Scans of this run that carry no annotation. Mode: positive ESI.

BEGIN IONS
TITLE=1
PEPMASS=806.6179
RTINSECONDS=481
806.617 100
678.496 59
718.528 59
719.530 29
679.500 26
553.395 17
566.405 14
677.526 12
804.606 9
637.492 8
720.538 7
274.152 7
680.503 7
788.605 7
442.277 7
580.419 6
358.251 6
567.408 6
734.600 6
494.381 6
789.611 5
554.398 5
594.435 5
622.467 5
402.241 4
344.234 4
346.177 4
496.326 4
803.635 4
758.594 4
608.452 3
581.426 3
288.170 3
717.529 3
623.476 3
443.280 3
END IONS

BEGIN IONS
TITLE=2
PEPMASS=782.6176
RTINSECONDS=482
782.617 100
780.602 42
692.497 7
779.568 5
694.526 3
691.492 2
693.498 2
761.614 2
695.529 1
654.493 1
470.379 1
696.511 1
474.376 1
697.516 1
764.607 1
778.570 1
236.134 1
705.533 1
END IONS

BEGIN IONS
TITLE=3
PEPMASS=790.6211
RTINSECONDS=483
790.622 100
788.607 26
575.390 3
662.462 2
703.508 2
787.595 1
663.466 1
576.395 1
704.510 1
702.495 1
END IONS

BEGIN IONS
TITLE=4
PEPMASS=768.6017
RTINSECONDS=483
766.621 100
750.590 89
768.602 88
474.375 77
640.479 50
734.595 50
751.594 50
687.519 30
236.134 27
735.599 26
475.379 23
765.612 23
641.482 21
512.354 17
456.364 15
752.597 14
685.503 12
732.580 9
681.473 8
736.602 7
683.487 7
680.512 7
494.344 6
671.523 6
402.243 6
642.486 5
628.478 5
513.360 5
733.581 5
496.359 5
144.079 4
457.367 4
476.382 4
686.506 4
528.384 3
682.477 3
END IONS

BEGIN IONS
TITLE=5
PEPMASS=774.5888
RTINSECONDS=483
687.519 100
774.589 72
688.522 47
758.596 29
498.376 24
671.524 16
514.371 16
759.600 14
771.600 13
685.503 13
496.359 13
236.134 12
691.493 11
689.525 11
715.514 10
772.589 8
672.527 8
760.609 7
499.379 6
686.507 6
480.366 5
716.516 5
692.499 5
515.373 4
497.364 4
770.598 4
431.272 3
676.515 2
690.530 2
END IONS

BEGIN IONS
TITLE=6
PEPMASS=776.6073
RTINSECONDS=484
776.608 100
687.519 63
774.591 41
688.523 28
758.597 26
498.377 23
691.494 22
514.372 15
759.600 14
496.361 12
236.134 11
692.498 11
671.524 10
760.610 10
499.380 7
715.515 6
689.526 6
480.365 5
672.528 5
515.376 5
686.507 5
497.365 4
761.615 4
716.520 3
704.526 3
676.515 2
693.505 2
500.388 2
431.273 2
144.079 2
773.582 2
685.504 2
478.349 2
415.276 1
481.369 1
393.292 1
END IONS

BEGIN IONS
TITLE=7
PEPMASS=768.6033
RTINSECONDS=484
766.623 100
768.606 42
687.519 29
750.592 26
765.614 21
474.376 20
685.504 20
751.595 13
640.480 11
734.596 10
236.135 8
686.507 7
475.379 6
512.355 5
671.524 5
735.599 5
641.482 5
748.612 4
752.599 4
456.364 4
732.580 3
715.515 2
END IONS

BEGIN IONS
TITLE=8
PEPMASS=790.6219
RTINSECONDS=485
788.608 100
790.622 91
703.498 5
758.599 3
704.502 2
701.484 2
662.462 2
707.468 2
END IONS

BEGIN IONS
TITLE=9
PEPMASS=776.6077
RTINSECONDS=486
776.609 100
774.625 91
691.494 59
687.519 41
758.597 27
692.498 27
498.376 23
688.523 19
686.507 15
759.600 14
514.372 13
496.361 11
760.611 11
236.134 11
499.380 7
773.581 7
704.526 6
671.526 6
685.504 5
693.501 5
480.366 4
515.375 4
715.516 4
689.526 4
761.616 3
497.364 3
672.528 3
705.529 3
500.389 3
415.277 2
676.511 2
719.490 2
411.244 2
694.524 2
762.624 2
144.080 2
END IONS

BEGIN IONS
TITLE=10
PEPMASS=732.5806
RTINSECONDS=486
732.580 100
474.375 41
236.134 15
494.345 14
475.379 12
730.563 9
456.364 6
495.348 4
476.334 4
498.377 3
472.360 2
144.079 2
470.343 2
729.552 2
476.378 2
457.366 2
237.138 1
477.337 1
162.092 1
480.365 1
496.354 1
END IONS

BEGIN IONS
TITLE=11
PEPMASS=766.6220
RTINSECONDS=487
766.623 100
764.607 19
748.611 2
685.503 2
749.614 1
763.609 1
474.375 1
750.599 1
488.392 1
470.380 1
236.134 1
END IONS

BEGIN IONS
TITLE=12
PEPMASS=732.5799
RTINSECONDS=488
732.580 100
474.375 37
236.134 14
494.345 12
475.379 10
730.564 9
456.365 6
495.349 4
476.334 4
498.376 2
470.344 2
144.079 2
476.380 2
457.368 2
237.137 2
729.552 2
472.359 1
477.337 1
162.091 1
496.353 1
492.327 1
460.358 1
480.364 1
END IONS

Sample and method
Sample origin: Craterellus tubaeformis
Instrument: impact HD
Setting: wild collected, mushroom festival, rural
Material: mushroom fruiting body tissue
Extract: methanol
Title: Mount Pisgah Mushrooms 2019 Samples
MassIVE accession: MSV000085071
